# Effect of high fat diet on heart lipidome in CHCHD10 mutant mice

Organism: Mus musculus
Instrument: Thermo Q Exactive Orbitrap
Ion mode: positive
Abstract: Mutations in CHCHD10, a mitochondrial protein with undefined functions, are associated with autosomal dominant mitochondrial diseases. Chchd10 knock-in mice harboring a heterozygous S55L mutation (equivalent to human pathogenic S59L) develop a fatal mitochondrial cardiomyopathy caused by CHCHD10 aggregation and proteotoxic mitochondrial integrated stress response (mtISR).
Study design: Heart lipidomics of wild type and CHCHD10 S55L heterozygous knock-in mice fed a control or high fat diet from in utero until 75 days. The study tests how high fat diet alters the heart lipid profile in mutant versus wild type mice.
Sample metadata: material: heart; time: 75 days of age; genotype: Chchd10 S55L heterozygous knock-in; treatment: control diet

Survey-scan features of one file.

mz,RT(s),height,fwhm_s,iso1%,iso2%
449.2651,347,1.0e6,8,24,-
529.2506,347,4.8e5,7,27,-
508.3388,348,1.4e6,11,31,-
515.3830,348,6.5e5,7,33,-
302.3045,350,6.3e6,8,21,2
284.2940,350,1.4e6,8,20,-
534.3540,351,2.7e5,8,-,-
504.3074,352,2.7e6,8,34,6
450.3568,352,1.1e6,13,34,-
363.2882,352,3.0e5,9,19,-
550.2892,353,2.7e6,8,34,6
387.2884,353,7.0e5,8,29,-
572.2713,353,6.8e5,8,37,-
566.2637,353,3.7e5,7,35,-
412.3409,354,3.5e5,8,25,-
504.3425,354,3.1e5,8,27,-
518.3207,355,6.1e6,7,26,-
534.2945,355,2.0e6,7,27,-
300.2890,355,7.6e5,8,22,-
342.3358,355,5.4e5,8,19,-
476.3728,355,3.8e5,7,35,-
668.4929,355,3.6e5,7,32,-
270.3148,357,1.2e6,8,23,-
512.4148,358,2.9e5,35,-,-
475.2961,358,2.7e5,7,32,-
256.2992,359,9.9e5,7,16,-
588.3646,359,9.5e5,8,40,-
612.3643,359,6.2e5,8,31,-
506.3593,360,3.3e5,9,-,-
594.3517,361,8.8e5,8,40,-
759.5708,361,4.2e5,5,-,-
732.5452,361,3.3e5,7,44,-
438.3776,361,3.2e5,33,-,-
812.6129,361,2.9e5,7,-,-
761.5851,361,2.7e5,4,-,-
316.2841,361,2.7e5,6,-,-
368.3514,363,1.4e6,8,28,-
556.3023,363,4.3e5,6,27,-
360.3616,363,4.0e5,6,-,-
569.3072,363,3.1e5,7,-,-
552.3830,364,4.8e5,5,-,-
664.2937,364,4.2e5,5,-,-
658.5086,364,3.5e5,25,-,-
444.3671,365,5.4e6,9,27,4
612.3231,365,1.3e6,5,25,-
629.3139,365,1.3e6,5,-,-
1050.7454,365,1.1e6,5,-,-
606.3064,365,6.9e5,6,-,-
567.3541,365,5.6e5,6,-,-
614.4819,365,4.6e5,21,-,-
420.3311,365,3.5e5,17,-,-
602.2949,365,3.0e5,5,-,-
1065.6830,366,6.1e6,5,53,24
1081.6559,366,7.4e5,5,-,-
688.5190,366,6.3e5,6,-,-
399.3569,367,3.5e5,3,-,-
478.3271,368,3.5e6,9,-,-
1055.6415,368,2.0e6,6,89,-
504.3420,368,1.7e6,7,22,-
778.9932,368,1.7e6,6,73,-
454.2912,368,1.7e6,7,-,-
462.2965,368,1.4e6,8,-,-
1029.6251,370,3.1e6,7,68,41
1026.6580,370,1.6e6,6,75,-
762.9774,370,1.1e6,6,-,-
580.2913,370,1.0e6,9,-,-
598.2645,370,7.1e5,6,-,-
313.2726,370,4.1e5,9,-,-
765.9857,371,2.7e6,5,54,-
1014.1545,371,1.8e6,5,-,-
515.3123,371,1.4e6,7,-,-
1098.6283,371,7.2e5,7,-,-
515.8131,371,3.5e5,6,-,-
586.3073,372,1.9e6,9,34,-
479.3305,372,1.2e6,7,-,-
651.4435,372,9.5e5,8,-,-
1027.1611,372,7.8e5,7,149,-
600.4660,372,6.6e5,9,-,-
644.4929,372,4.0e5,15,-,-
530.3227,373,2.3e6,8,37,-
452.3721,373,1.8e6,8,33,-
388.3415,373,8.8e5,661,-,-
603.2977,373,8.7e5,15,-,-
470.3826,374,4.8e6,10,29,-
594.3751,374,4.3e5,6,-,-
1046.7108,375,6.6e6,6,48,21
1023.7215,375,9.2e5,6,-,-
1079.7705,376,4.2e6,7,64,26
550.3499,376,8.8e5,5,-,-
1088.7019,376,7.8e5,6,-,-
1062.6844,376,7.7e5,5,-,-
1072.7266,378,4.7e6,8,64,23
488.3546,378,1.8e6,7,-,-
1056.7831,378,1.7e6,6,-,-
346.3323,378,1.3e6,7,-,-
511.3870,378,1.3e6,7,-,-
1049.7369,378,1.2e6,6,-,-
619.3665,378,1.0e6,9,-,-
527.3850,378,9.8e5,8,-,-
566.3470,378,8.7e5,8,-,-
